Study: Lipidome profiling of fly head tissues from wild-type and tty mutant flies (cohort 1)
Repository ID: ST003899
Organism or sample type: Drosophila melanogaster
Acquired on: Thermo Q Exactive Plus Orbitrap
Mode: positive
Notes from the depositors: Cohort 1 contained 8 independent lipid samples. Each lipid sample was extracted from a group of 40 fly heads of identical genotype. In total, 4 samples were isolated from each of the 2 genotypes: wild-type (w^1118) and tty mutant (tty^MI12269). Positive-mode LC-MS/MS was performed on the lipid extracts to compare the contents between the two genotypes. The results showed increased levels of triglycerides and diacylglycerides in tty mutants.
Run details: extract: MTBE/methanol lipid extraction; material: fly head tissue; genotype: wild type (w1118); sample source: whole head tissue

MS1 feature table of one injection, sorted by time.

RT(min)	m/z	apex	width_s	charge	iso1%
14.52	371.205	5.1e4	9	-	-
14.52	512.504	5.1e4	4	-	-
14.53	340.293	1.8e5	11	-	-
14.53	775.272	1.4e5	9	1	40
14.53	696.578	1.1e5	14	1	53
14.53	593.457	7.9e4	8	-	-
14.53	524.541	7.8e4	24	-	-
14.53	668.619	7.5e4	8	-	-
14.53	682.599	6.0e4	5	-	-
14.53	400.254	5.4e4	3	-	-
14.53	670.635	5.2e4	3	-	-
14.53	909.258	4.1e5	10	1	48
14.53	596.599	4.0e5	12	1	42
14.53	420.319	2.4e5	52	-	-
14.53	968.805	2.0e5	12	-	-
14.53	850.714	1.7e5	14	-	-
14.53	764.639	1.5e5	26	-	-
14.53	982.784	1.0e5	21	1	70
14.53	507.514	1.0e5	15	-	-
14.53	322.186	8.1e4	27	-	-
14.53	553.520	6.8e4	8	-	-
14.53	878.817	6.8e4	7	-	-
14.53	847.689	6.4e4	6	-	-
14.53	670.598	5.8e4	5	-	-
14.53	325.274	5.6e4	4	-	-
14.54	784.622	3.8e5	12	1	56
14.54	696.614	2.5e5	10	1	49
14.54	682.635	1.8e5	10	-	-
14.54	538.556	1.2e5	16	-	-
14.54	846.682	7.1e4	12	-	-
14.54	892.761	6.2e4	7	-	-
14.55	614.536	2.0e5	11	1	45
14.55	736.613	1.9e5	10	-	-
14.55	314.277	1.5e5	12	-	-
14.55	596.534	1.3e5	10	-	-
14.55	552.572	1.2e5	15	-	-
14.55	788.894	9.1e4	11	-	-
14.55	722.594	8.3e4	18	-	-
14.55	554.588	7.4e4	8	-	-
14.55	420.296	7.3e4	24	-	-
